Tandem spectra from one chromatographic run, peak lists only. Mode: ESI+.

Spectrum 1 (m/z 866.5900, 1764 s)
854.2325 <8%>
848.9644 <10%>
848.3188 <16%>
847.3997 <28%>
808.5093 <19%>
807.5250 <69%>
806.4959 <48%>
805.5308 <100%>
772.3303 <5%>
683.5784 <11%>
682.6435 <12%>
681.7719 <24%>
608.4972 <15%>
590.5135 <14%>
588.2102 <5%>
577.5482 <5%>
505.3301 <5%>
498.3824 <18%>

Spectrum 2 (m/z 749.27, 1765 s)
705.3168 <42%>
661.2624 <36%>
623.2765 <27%>
617.2363 <13%>
529.2527 <16%>
441.1522 <13%>
423.0014 <12%>
397.2455 <21%>
353.0326 <16%>
343.3142 <23%>
335.1879 <39%>
317.1380 <11%>
309.1319 <20%>
299.1590 <14%>
291.2575 <100%>
279.2002 <9%>
265.1716 <10%>
247.1895 <18%>

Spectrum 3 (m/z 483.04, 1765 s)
473.4305 <14%>
469.0837 <12%>
467.5194 <12%>
466.3657 <19%>
465.2356 <68%>
464.0282 <100%>
454.0443 <14%>
452.8882 <13%>
450.4323 <12%>
447.9341 <14%>
447.1158 <19%>
444.0675 <17%>
433.6517 <15%>
422.0334 <12%>
407.9792 <13%>
283.2589 <20%>
264.1084 <22%>
263.0922 <87%>

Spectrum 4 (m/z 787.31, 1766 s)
743.3449 <55%>
699.3355 <50%>
637.3377 <10%>
591.3081 <100%>
567.4188 <9%>
547.2296 <15%>
485.2671 <12%>
479.2960 <19%>
441.2550 <14%>
397.1340 <26%>
353.1670 <49%>
329.0811 <90%>
311.2968 <14%>
309.1391 <35%>
285.2086 <53%>
265.1397 <21%>
223.1907 <13%>
221.0190 <9%>

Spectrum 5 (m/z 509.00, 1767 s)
492.1541 <8%>
491.1515 <49%>
490.2367 <100%>
481.2362 <6%>
473.3898 <23%>
472.7810 <14%>
449.1026 <7%>
426.0700 <12%>
417.3004 <11%>
416.1731 <47%>
415.3856 <16%>
354.2687 <16%>
337.3181 <25%>
336.2929 <10%>
314.2751 <9%>
196.0661 <11%>
195.0070 <51%>
176.9118 <11%>

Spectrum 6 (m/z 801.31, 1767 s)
757.4197 <100%>
713.3424 <60%>
669.4756 <16%>
591.2582 <90%>
547.2978 <20%>
503.2824 <27%>
493.2403 <22%>
485.1456 <23%>
440.9349 <23%>
431.0377 <15%>
397.1514 <26%>
353.1401 <48%>
343.1422 <93%>
309.2444 <34%>
299.0975 <70%>
267.1425 <20%>
265.1036 <55%>
220.8815 <23%>

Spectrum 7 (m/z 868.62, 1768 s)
851.2569 <17%>
849.8545 <38%>
848.7824 <18%>
830.3874 <10%>
809.4319 <11%>
808.5046 <70%>
807.4226 <100%>
733.7626 <13%>
683.5938 <19%>
649.5486 <10%>
608.3492 <90%>
594.3312 <10%>
591.4595 <21%>
590.5023 <42%>
500.2648 <42%>
499.0807 <10%>
498.4164 <51%>
385.0984 <10%>

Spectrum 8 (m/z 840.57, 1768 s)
824.2247 <21%>
823.2283 <29%>
822.4260 <49%>
821.0610 <51%>
812.5432 <31%>
781.2198 <35%>
780.5187 <79%>
779.4091 <73%>
699.3662 <27%>
664.5882 <23%>
615.6539 <18%>
614.4587 <53%>
613.5074 <100%>
580.3892 <55%>
562.2816 <34%>
561.2133 <19%>
537.5965 <26%>
500.2701 <26%>

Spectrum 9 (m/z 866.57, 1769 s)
848.5392 <8%>
847.6479 <31%>
846.7382 <13%>
829.3320 <4%>
809.2567 <5%>
808.4310 <5%>
807.4664 <39%>
806.4623 <43%>
805.4802 <100%>
804.7781 <21%>
771.3148 <9%>
726.5255 <5%>
682.4953 <12%>
681.5110 <18%>
608.4094 <11%>
590.6011 <6%>
565.4919 <5%>
498.3970 <14%>

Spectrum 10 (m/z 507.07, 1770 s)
490.2260 <5%>
489.1741 <100%>
488.2039 <78%>
471.2949 <4%>
433.2719 <4%>
432.4240 <5%>
415.1672 <59%>
414.1655 <39%>
413.2208 <7%>
353.3224 <13%>
352.3262 <14%>
335.2108 <10%>
313.3383 <14%>
312.2677 <7%>
268.9736 <6%>
195.9852 <6%>
194.9296 <89%>
176.9692 <16%>

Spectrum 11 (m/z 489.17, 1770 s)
471.1886 <12%>
443.3147 <2%>
415.2542 <16%>
414.1372 <15%>
413.2305 <6%>
335.2696 <18%>
334.4019 <8%>
317.0919 <3%>
313.2603 <27%>
312.2359 <36%>
311.1523 <3%>
178.0255 <6%>
176.9852 <100%>

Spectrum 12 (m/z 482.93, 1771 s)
465.8925 <10%>
465.0503 <68%>
463.9326 <100%>
450.2686 <7%>
447.1801 <6%>
437.1479 <10%>
424.1533 <7%>
423.3190 <13%>
418.7503 <7%>
417.4554 <6%>
416.7779 <8%>
410.2878 <12%>
407.9575 <18%>
402.1966 <8%>
400.1837 <8%>
398.2885 <8%>
363.0124 <7%>
263.0767 <88%>

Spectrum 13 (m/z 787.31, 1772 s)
769.0490 <14%>
743.4011 <73%>
699.3356 <23%>
655.5218 <23%>
591.2672 <56%>
567.2100 <17%>
504.9232 <21%>
503.4489 <16%>
485.3044 <20%>
441.1545 <24%>
397.0504 <33%>
372.8736 <12%>
353.2305 <40%>
329.0247 <100%>
309.1714 <42%>
285.1303 <60%>
265.0821 <45%>
221.2360 <20%>

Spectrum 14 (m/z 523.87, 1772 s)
513.7487 <43%>
510.1505 <18%>
508.2699 <26%>
507.1337 <31%>
506.2250 <59%>
505.3210 <70%>
504.4819 <16%>
479.0046 <17%>
477.1064 <34%>
467.2280 <55%>
465.1071 <26%>
463.9573 <100%>
431.2764 <25%>
305.1312 <20%>
298.9755 <21%>
270.2440 <20%>
263.1169 <29%>
211.0135 <29%>

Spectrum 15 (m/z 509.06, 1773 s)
491.1656 <45%>
490.2066 <100%>
473.2719 <29%>
472.0947 <7%>
465.0606 <4%>
449.1503 <6%>
426.1868 <13%>
417.1229 <6%>
416.1897 <30%>
415.1006 <10%>
354.2399 <12%>
337.2982 <28%>
336.2532 <24%>
335.3133 <7%>
314.3405 <8%>
195.9533 <4%>
194.9295 <41%>
176.8912 <9%>

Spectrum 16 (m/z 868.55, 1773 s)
851.7052 <24%>
850.5466 <33%>
849.5765 <34%>
832.6443 <18%>
822.7999 <18%>
808.5845 <29%>
807.5065 <100%>
734.1630 <14%>
685.6750 <49%>
683.8067 <16%>
617.1886 <14%>
615.2405 <14%>
608.5505 <89%>
605.5203 <15%>
593.6731 <20%>
590.2596 <35%>
500.2841 <19%>
498.2369 <29%>

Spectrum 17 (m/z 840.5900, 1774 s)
823.2007 <31%>
822.4468 <34%>
821.4384 <28%>
797.4271 <24%>
781.5866 <38%>
780.3481 <100%>
779.4069 <79%>
664.3960 <42%>
663.3654 <51%>
655.7750 <29%>
614.5258 <21%>
613.4769 <84%>
580.5844 <39%>
579.9265 <23%>
565.3496 <37%>
562.5128 <22%>
551.5851 <23%>
500.2670 <48%>

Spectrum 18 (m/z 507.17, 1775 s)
490.3000 <11%>
489.2801 <100%>
488.2497 <99%>
471.1419 <12%>
433.1821 <4%>
432.2200 <5%>
416.3064 <3%>
415.1566 <41%>
414.1401 <41%>
413.1242 <6%>
353.2364 <6%>
352.2394 <10%>
335.1801 <32%>
313.2996 <5%>
312.3274 <6%>
196.0022 <7%>
194.9191 <73%>
176.9126 <15%>

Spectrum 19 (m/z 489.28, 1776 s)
471.2712 <33%>
453.1097 <3%>
433.4973 <4%>
416.2879 <9%>
415.2162 <28%>
414.2480 <18%>
413.1974 <3%>
335.3077 <44%>
334.1520 <7%>
317.3161 <30%>
313.3574 <33%>
312.3188 <41%>
311.2224 <5%>
279.2159 <4%>
261.3098 <8%>
243.2950 <8%>
178.0563 <13%>
176.9483 <100%>

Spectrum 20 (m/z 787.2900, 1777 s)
758.3601 <14%>
743.6240 <37%>
742.9652 <18%>
699.4010 <43%>
591.3008 <100%>
573.2032 <25%>
567.1351 <14%>
529.0143 <19%>
441.0069 <22%>
435.3845 <14%>
397.2533 <33%>
353.1585 <41%>
329.0205 <81%>
311.2820 <13%>
309.0244 <33%>
285.1990 <26%>
265.0782 <27%>
220.9849 <18%>

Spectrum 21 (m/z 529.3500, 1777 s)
512.2232 <23%>
511.1761 <100%>
455.1660 <6%>
438.1889 <15%>
437.0843 <83%>
376.2821 <8%>
375.2231 <38%>
357.1846 <3%>
335.2137 <9%>
269.0361 <5%>
194.9476 <68%>
176.8897 <11%>

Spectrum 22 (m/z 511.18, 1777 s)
438.2583 <5%>
437.1472 <28%>
436.1817 <3%>
358.2745 <5%>
357.1575 <23%>
336.3209 <5%>
335.2115 <18%>
301.1756 <2%>
177.7907 <2%>
176.9577 <100%>

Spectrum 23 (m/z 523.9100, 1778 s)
509.2348 <21%>
507.2363 <76%>
506.2870 <100%>
505.0404 <95%>
481.2403 <25%>
467.1428 <83%>
466.3302 <30%>
465.0851 <94%>
464.0951 <73%>
463.3613 <29%>
462.0141 <31%>
449.8608 <75%>
443.1691 <38%>
439.1826 <25%>
312.2285 <25%>
270.0724 <24%>
263.0834 <33%>
244.9730 <27%>

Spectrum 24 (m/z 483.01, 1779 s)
473.9663 <18%>
473.1434 <9%>
469.2131 <29%>
466.2025 <13%>
465.1010 <52%>
464.0257 <100%>
456.1801 <22%>
454.4065 <8%>
450.5253 <9%>
447.3147 <10%>
443.9306 <15%>
440.0744 <8%>
423.3189 <10%>
421.9491 <11%>
409.8481 <10%>
407.9782 <11%>
344.8189 <11%>
263.0117 <67%>

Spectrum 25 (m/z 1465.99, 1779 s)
1447.2518 <26%>
1446.0941 <38%>
1438.5309 <100%>
1434.5460 <31%>
1432.7162 <27%>
1431.7528 <21%>
1430.2074 <98%>
1428.7892 <21%>
1414.9510 <85%>
1405.9061 <24%>
1402.7435 <20%>
1375.6731 <68%>
1332.0811 <74%>
1229.8966 <20%>
1185.4215 <26%>
959.6770 <23%>
958.9840 <74%>
957.7863 <20%>

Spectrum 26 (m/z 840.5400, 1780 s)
822.7944 <35%>
821.2523 <18%>
804.7905 <10%>
780.5258 <40%>
779.4808 <100%>
777.3027 <21%>
759.2923 <13%>
742.1014 <12%>
741.2245 <11%>
691.6049 <29%>
663.2795 <67%>
657.6266 <14%>
614.5290 <44%>
613.3314 <44%>
580.2936 <40%>
565.6995 <17%>
500.2019 <20%>
498.5426 <10%>

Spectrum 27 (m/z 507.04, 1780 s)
490.1604 <13%>
489.1741 <100%>
488.2222 <80%>
471.1807 <15%>
451.1557 <2%>
433.3512 <3%>
416.1764 <4%>
415.2306 <34%>
414.2331 <47%>
413.1715 <5%>
353.1355 <7%>
352.2937 <7%>
335.2598 <43%>
313.3685 <9%>
269.0778 <2%>
196.0743 <5%>
195.0127 <64%>
177.0086 <12%>

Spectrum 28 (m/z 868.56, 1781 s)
850.2695 <44%>
849.4960 <100%>
848.2920 <21%>
829.4428 <26%>
822.2770 <35%>
809.5267 <26%>
808.1906 <65%>
807.4693 <88%>
719.4603 <19%>
683.5131 <24%>
675.3773 <31%>
665.2405 <20%>
608.5657 <78%>
590.5260 <28%>
565.5226 <21%>
529.3710 <32%>
500.2610 <58%>
498.3928 <75%>

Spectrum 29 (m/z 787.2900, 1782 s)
743.3845 <100%>
699.3154 <44%>
655.4332 <31%>
611.2866 <18%>
593.1678 <14%>
591.1726 <88%>
567.1995 <33%>
547.2183 <35%>
523.3292 <26%>
503.2130 <28%>
441.0959 <28%>
397.0996 <33%>
353.0835 <45%>
329.0542 <89%>
309.1265 <65%>
285.1105 <77%>
265.1634 <27%>
221.1878 <34%>

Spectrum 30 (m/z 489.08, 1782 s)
471.2334 <66%>
469.9843 <8%>
453.3717 <2%>
415.1871 <3%>
405.2279 <4%>
353.2917 <3%>
335.1973 <100%>
317.2357 <22%>
279.1236 <2%>
261.1123 <10%>
243.2087 <8%>
210.9704 <2%>

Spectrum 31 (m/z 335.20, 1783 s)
317.2422 <100%>
299.2589 <12%>
291.2589 <11%>
279.1797 <12%>
277.1635 <5%>
261.1650 <27%>
247.1920 <4%>
245.2526 <5%>
243.2434 <33%>
189.2437 <4%>
187.0150 <4%>
175.0181 <3%>
173.0409 <12%>
163.1292 <4%>
161.0836 <5%>
159.0100 <3%>
133.0880 <5%>
130.9837 <5%>

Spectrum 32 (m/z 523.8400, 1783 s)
509.2578 <15%>
507.1286 <20%>
506.2339 <32%>
505.3009 <61%>
504.1907 <20%>
492.5489 <20%>
487.9649 <17%>
467.2010 <32%>
466.3361 <22%>
464.0094 <100%>
462.5502 <15%>
450.0345 <26%>
441.1159 <18%>
431.0205 <17%>
424.4059 <17%>
310.2294 <21%>
270.1880 <18%>
261.1133 <16%>

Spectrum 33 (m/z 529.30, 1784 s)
512.2064 <21%>
511.1994 <100%>
455.1291 <7%>
438.1445 <16%>
437.1447 <77%>
376.2954 <6%>
375.2289 <32%>
357.2875 <4%>
335.2433 <9%>
269.0978 <4%>
196.0181 <2%>
194.9272 <66%>
176.9092 <10%>

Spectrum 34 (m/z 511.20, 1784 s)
438.1018 <5%>
437.1465 <28%>
358.1575 <4%>
357.2748 <24%>
336.2244 <3%>
335.2090 <30%>
176.9279 <100%>

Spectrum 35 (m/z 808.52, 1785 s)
791.4086 <20%>
790.2999 <52%>
789.3864 <39%>
788.7567 <9%>
750.5630 <21%>
749.4550 <100%>
748.5991 <32%>
747.3886 <6%>
668.0434 <9%>
625.5311 <36%>
624.9086 <5%>
623.5203 <5%>
551.4415 <6%>
544.3318 <12%>
537.5533 <5%>
535.3625 <9%>
526.3284 <7%>
504.2753 <7%>

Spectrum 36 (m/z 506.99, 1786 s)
489.1658 <100%>
488.2106 <85%>
471.3006 <21%>
433.2293 <5%>
432.1923 <3%>
424.4345 <3%>
415.2970 <37%>
414.2077 <39%>
413.2916 <10%>
353.2957 <14%>
352.2890 <11%>
335.3115 <31%>
317.2311 <3%>
313.3285 <5%>
197.0718 <2%>
195.9906 <6%>
195.0247 <65%>
176.9106 <11%>

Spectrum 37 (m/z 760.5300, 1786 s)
749.5630 <21%>
743.2205 <60%>
742.2982 <44%>
727.5430 <25%>
723.0976 <25%>
691.3476 <37%>
640.8072 <45%>
639.6801 <100%>
637.8004 <30%>
621.6485 <52%>
620.0569 <20%>
619.3548 <20%>
592.2324 <21%>
547.3116 <35%>
504.1889 <79%>
496.4423 <34%>
478.3820 <29%>
281.0204 <27%>

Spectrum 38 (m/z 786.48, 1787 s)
776.0529 <28%>
769.2694 <40%>
768.2846 <44%>
766.8465 <16%>
754.7295 <19%>
750.7086 <20%>
726.5596 <28%>
725.4393 <49%>
690.1620 <16%>
681.6226 <24%>
646.6153 <100%>
645.6157 <95%>
637.0698 <25%>
600.4366 <56%>
591.8901 <59%>
522.2677 <50%>
504.2473 <26%>
502.3158 <34%>

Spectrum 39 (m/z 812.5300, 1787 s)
795.7597 <22%>
794.3708 <53%>
776.3619 <14%>
753.3844 <44%>
752.4612 <100%>
751.2982 <30%>
671.5042 <15%>
665.5868 <11%>
663.3386 <18%>
628.4933 <34%>
627.5237 <16%>
618.9152 <25%>
617.9778 <89%>
599.4391 <18%>
575.9969 <29%>
552.7346 <15%>
539.0721 <12%>
516.8828 <12%>

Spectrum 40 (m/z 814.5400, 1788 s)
796.4886 <69%>
795.2822 <23%>
778.3766 <19%>
768.6192 <17%>
754.3186 <30%>
753.3392 <22%>
733.2000 <14%>
731.0194 <15%>
675.1786 <17%>
673.8740 <53%>
646.0491 <18%>
620.0339 <18%>
618.9611 <100%>
617.8107 <18%>
552.0155 <18%>
550.3926 <34%>
504.3886 <42%>
461.0547 <18%>

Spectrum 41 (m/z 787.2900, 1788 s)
770.0532 <14%>
768.9161 <35%>
743.2651 <79%>
699.2639 <39%>
655.3807 <24%>
591.1423 <100%>
529.0414 <15%>
523.1818 <26%>
503.3105 <15%>
485.1451 <24%>
479.0970 <16%>
441.2992 <19%>
397.0796 <33%>
353.0718 <39%>
329.0945 <84%>
309.0008 <35%>
285.0521 <65%>
265.0209 <55%>

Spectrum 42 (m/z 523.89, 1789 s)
506.9064 <35%>
506.2501 <77%>
505.3350 <62%>
504.5370 <37%>
489.3554 <41%>
480.8499 <32%>
479.3962 <29%>
467.2629 <27%>
465.0507 <48%>
464.0662 <100%>
463.3751 <90%>
450.0121 <77%>
437.9586 <22%>
380.8927 <27%>
354.9633 <22%>
329.0265 <26%>
298.2675 <22%>
263.0129 <25%>

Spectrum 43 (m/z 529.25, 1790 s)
512.2128 <16%>
511.2111 <100%>
455.1629 <5%>
438.2282 <13%>
437.1991 <76%>
376.2586 <5%>
375.1986 <31%>
357.3129 <3%>
335.3200 <9%>
269.1065 <4%>
194.8996 <60%>
176.8975 <11%>

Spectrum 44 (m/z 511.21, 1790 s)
438.2520 <3%>
437.1826 <38%>
358.2766 <4%>
357.3123 <28%>
336.2004 <6%>
335.2114 <23%>
177.9966 <2%>
176.9007 <100%>

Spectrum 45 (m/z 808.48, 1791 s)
798.4544 <4%>
791.2258 <11%>
790.1145 <21%>
789.2325 <30%>
750.5159 <13%>
749.3957 <100%>
748.3489 <14%>
747.3703 <20%>
715.0405 <4%>
669.0430 <4%>
653.8947 <4%>
626.4149 <4%>
625.4530 <37%>
623.4850 <7%>
544.4572 <8%>
526.2419 <6%>
521.6578 <4%>
504.3907 <12%>

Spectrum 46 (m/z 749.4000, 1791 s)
626.6061 <13%>
625.5029 <100%>
624.8706 <44%>
623.6686 <3%>
622.4417 <3%>
603.5502 <12%>

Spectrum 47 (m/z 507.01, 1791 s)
490.3246 <3%>
489.2384 <100%>
488.2257 <79%>
471.2771 <13%>
447.1057 <3%>
415.1582 <37%>
414.2268 <41%>
413.2676 <7%>
405.9898 <5%>
353.3914 <6%>
352.2257 <8%>
335.2177 <21%>
313.2628 <6%>
312.3287 <4%>
196.9076 <3%>
196.0383 <6%>
195.0072 <65%>
176.8384 <11%>

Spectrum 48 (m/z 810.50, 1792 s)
810.4980 <14%>
793.3006 <9%>
791.8168 <8%>
751.5670 <76%>
750.6450 <82%>
749.4232 <100%>
627.5544 <39%>
626.5000 <25%>
625.5444 <24%>
624.4124 <3%>
552.1012 <4%>
544.3062 <5%>
537.4032 <8%>
526.3430 <8%>
524.4240 <6%>
523.4730 <4%>
506.3483 <8%>
504.4242 <10%>

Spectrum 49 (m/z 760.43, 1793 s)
758.3981 <31%>
743.3992 <31%>
742.2475 <33%>
741.0878 <34%>
730.5764 <12%>
728.2328 <12%>
723.8579 <12%>
667.8710 <12%>
639.8312 <100%>
621.9005 <69%>
621.1106 <25%>
604.8431 <17%>
505.0858 <12%>
504.2752 <39%>
496.2862 <22%>
478.1553 <16%>
440.5353 <15%>
281.9677 <13%>

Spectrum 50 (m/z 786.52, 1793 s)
776.0081 <17%>
768.4056 <48%>
767.2339 <28%>
755.1180 <16%>
749.8980 <12%>
726.4962 <38%>
725.6064 <17%>
695.9667 <11%>
647.5638 <40%>
646.6472 <100%>
645.6208 <37%>
637.9211 <18%>
603.4506 <19%>
591.8356 <44%>
524.4361 <28%>
522.3573 <44%>
504.4359 <76%>
502.3495 <17%>

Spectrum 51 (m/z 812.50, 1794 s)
802.3214 <15%>
800.8925 <10%>
794.4002 <18%>
793.5140 <10%>
774.2115 <14%>
753.5128 <38%>
752.4516 <100%>
751.3622 <48%>
750.6262 <11%>
628.6539 <23%>
627.6312 <32%>
618.9664 <24%>
617.8729 <68%>
575.9462 <17%>
551.5244 <11%>
537.3796 <15%>
532.5009 <11%>
502.1931 <12%>

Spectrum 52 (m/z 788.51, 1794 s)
777.8812 <29%>
771.7533 <91%>
770.7927 <29%>
769.8345 <68%>
768.6567 <36%>
758.6871 <29%>
743.1330 <31%>
669.3879 <33%>
648.6300 <70%>
647.4185 <54%>
622.4028 <31%>
524.1927 <65%>
523.5518 <45%>
522.3886 <84%>
506.4094 <40%>
505.5447 <35%>
504.3691 <100%>
459.1839 <20%>

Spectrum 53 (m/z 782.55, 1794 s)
765.2603 <3%>
764.4918 <3%>
763.3948 <5%>
750.0098 <3%>
747.3140 <2%>
746.4187 <2%>
724.4772 <27%>
723.4019 <100%>
722.6360 <18%>
642.4841 <3%>
641.6652 <7%>
600.4093 <13%>
599.4202 <34%>
597.4583 <10%>
577.4451 <5%>
551.1609 <2%>
537.3788 <2%>
526.2908 <6%>

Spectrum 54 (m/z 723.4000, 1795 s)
600.6077 <14%>
599.4761 <100%>
598.5215 <12%>
577.4244 <5%>
467.2136 <3%>

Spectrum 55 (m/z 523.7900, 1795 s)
509.1705 <11%>
506.0460 <41%>
505.2233 <46%>
504.2174 <23%>
497.3370 <13%>
495.1933 <12%>
494.1321 <16%>
492.7806 <12%>
490.2176 <13%>
468.3277 <14%>
464.1233 <100%>
463.1866 <29%>
462.2271 <14%>
449.9700 <35%>
441.2863 <12%>
383.9770 <14%>
354.9850 <12%>
263.1547 <28%>

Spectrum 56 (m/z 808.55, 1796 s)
777.6678 <4%>
750.4756 <43%>
749.4252 <100%>
748.3880 <28%>
747.6903 <6%>
669.1473 <9%>
626.5485 <19%>
625.5917 <32%>
624.7497 <4%>
623.4623 <4%>
544.3787 <6%>
537.4857 <6%>
535.3950 <6%>
526.3630 <11%>
522.3941 <5%>
504.3605 <12%>
421.7354 <3%>
340.3665 <4%>

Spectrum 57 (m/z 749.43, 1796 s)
626.5345 <13%>
625.5643 <100%>
624.5767 <32%>
603.6271 <11%>
467.2645 <2%>

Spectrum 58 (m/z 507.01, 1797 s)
493.3086 <5%>
492.3343 <6%>
489.2437 <100%>
488.2260 <86%>
474.5476 <5%>
471.2173 <11%>
433.1335 <5%>
432.2593 <7%>
415.1847 <44%>
414.2022 <33%>
413.3817 <8%>
353.3187 <8%>
352.1461 <9%>
335.0947 <21%>
313.3331 <8%>
195.9647 <9%>
194.9303 <61%>
176.9248 <9%>

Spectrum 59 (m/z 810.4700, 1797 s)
793.1229 <6%>
792.0756 <5%>
752.5832 <6%>
751.4457 <98%>
750.4540 <68%>
749.3995 <100%>
627.5462 <28%>
626.3366 <19%>
625.4413 <23%>
624.4030 <5%>
616.1016 <6%>
544.2587 <4%>
537.5556 <8%>
526.3999 <7%>
524.5261 <5%>
506.5504 <4%>
505.4866 <6%>
504.3158 <9%>

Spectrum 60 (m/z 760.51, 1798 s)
743.0302 <43%>
742.1639 <21%>
736.9547 <27%>
729.9978 <15%>
725.6406 <16%>
724.1395 <27%>
723.1000 <15%>
639.8207 <100%>
621.9148 <31%>
619.4258 <20%>
577.1189 <16%>
549.9529 <15%>
529.7297 <20%>
505.4031 <37%>
504.3564 <50%>
496.3457 <78%>
283.0905 <27%>
281.0810 <18%>

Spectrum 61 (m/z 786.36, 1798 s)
768.2962 <30%>
726.2806 <20%>
725.5428 <65%>
724.5620 <16%>
687.7551 <13%>
669.4078 <13%>
647.6191 <16%>
646.5577 <100%>
645.5169 <67%>
637.3636 <47%>
601.7035 <34%>
600.6017 <20%>
591.9501 <29%>
524.5195 <19%>
522.3624 <46%>
504.3988 <61%>
502.3168 <20%>
445.2214 <15%>

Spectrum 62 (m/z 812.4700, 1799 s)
810.9004 <10%>
794.6315 <14%>
753.4328 <24%>
752.4336 <100%>
751.4124 <99%>
628.1251 <44%>
618.9465 <42%>
617.8466 <86%>
611.4099 <9%>
575.8757 <9%>
548.5335 <13%>
547.7328 <16%>
534.4370 <15%>
528.4532 <9%>
526.1814 <9%>
524.4624 <13%>
517.1929 <8%>
504.4545 <15%>

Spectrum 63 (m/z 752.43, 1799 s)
734.5673 <3%>
664.4146 <4%>
629.4683 <14%>
628.5433 <27%>
627.4740 <100%>
626.8541 <10%>
625.2673 <2%>
606.1039 <8%>
469.2537 <4%>

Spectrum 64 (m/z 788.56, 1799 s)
778.3183 <29%>
770.2620 <88%>
765.5648 <28%>
759.3660 <59%>
757.5598 <32%>
752.6505 <32%>
650.1364 <37%>
649.2332 <54%>
647.7537 <43%>
632.6579 <59%>
605.5088 <34%>
565.5475 <37%>
525.4810 <26%>
524.4406 <57%>
506.3596 <41%>
505.2596 <100%>
504.3451 <63%>
499.1424 <26%>

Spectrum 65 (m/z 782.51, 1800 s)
763.5699 <2%>
724.4162 <16%>
723.4299 <100%>
722.3369 <12%>
600.5068 <5%>
599.5052 <26%>
598.8965 <11%>
597.4639 <3%>
577.5711 <2%>
526.4453 <4%>
496.3217 <3%>
478.3516 <2%>

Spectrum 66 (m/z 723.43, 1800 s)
600.5128 <9%>
599.4459 <100%>
598.3194 <17%>
577.5067 <11%>
467.2174 <2%>

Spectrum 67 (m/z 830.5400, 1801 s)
772.3607 <27%>
771.4174 <100%>
770.5557 <16%>
769.4179 <6%>
648.5150 <14%>
647.3771 <44%>
645.4526 <2%>
526.3602 <3%>

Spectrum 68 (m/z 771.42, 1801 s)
648.4816 <20%>
647.5035 <100%>
646.7733 <18%>
625.5267 <4%>

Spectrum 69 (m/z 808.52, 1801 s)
796.1305 <6%>
791.5085 <4%>
790.5449 <6%>
789.5938 <6%>
782.5894 <3%>
750.4664 <29%>
749.4188 <100%>
748.5075 <22%>
747.3633 <10%>
626.5026 <14%>
625.5245 <43%>
624.6295 <5%>
623.5547 <2%>
621.1698 <3%>
603.6641 <5%>
544.2407 <13%>
526.3953 <11%>
504.3609 <8%>

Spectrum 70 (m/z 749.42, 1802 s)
626.3583 <20%>
625.4538 <100%>
624.4460 <20%>
603.4416 <3%>

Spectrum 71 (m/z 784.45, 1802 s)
766.7221 <2%>
765.4677 <3%>
749.3627 <3%>
725.4296 <21%>
724.4040 <100%>
723.2700 <32%>
645.4377 <4%>
644.5960 <6%>
643.4357 <3%>
601.3831 <9%>
600.4866 <22%>
599.5537 <12%>
598.2473 <4%>
578.5118 <4%>
527.2865 <3%>
524.4026 <3%>
497.3008 <2%>
496.2521 <2%>

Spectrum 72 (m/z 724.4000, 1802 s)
601.4645 <12%>
600.4794 <75%>
599.3885 <100%>
578.4943 <12%>
577.3886 <5%>
467.3383 <3%>

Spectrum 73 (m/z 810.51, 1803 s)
792.3611 <9%>
782.7044 <3%>
751.4733 <50%>
750.4162 <82%>
749.3969 <100%>
627.4789 <12%>
626.4833 <23%>
625.4617 <37%>
615.3024 <4%>
597.6733 <4%>
545.4765 <3%>
544.3302 <8%>
526.3423 <6%>
523.4281 <3%>
506.2895 <3%>
505.4019 <6%>
504.3367 <6%>
467.3312 <6%>

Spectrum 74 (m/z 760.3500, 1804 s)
743.5698 <9%>
727.5406 <8%>
723.0218 <11%>
721.7495 <13%>
714.2134 <13%>
703.7083 <8%>
639.7852 <55%>
637.7731 <12%>
621.9240 <59%>
618.2625 <10%>
577.9915 <9%>
571.6900 <11%>
540.2432 <15%>
504.3157 <100%>
503.3764 <22%>
496.5113 <87%>
479.0414 <10%>
478.2919 <52%>

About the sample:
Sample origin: Picocystis sp.
Instrument: LTQ XL
Preparation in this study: Total lipid extracts of phytoplankton cultures analysed by LC-MS on an LTQ XL in positive ion mode.
Sample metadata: method: LTQ XL, positive mode; extract: total lipid extract; strain: SENEW1
Title: Eukaryotic marine phytoplankton cultures total lipid extracts positive mode
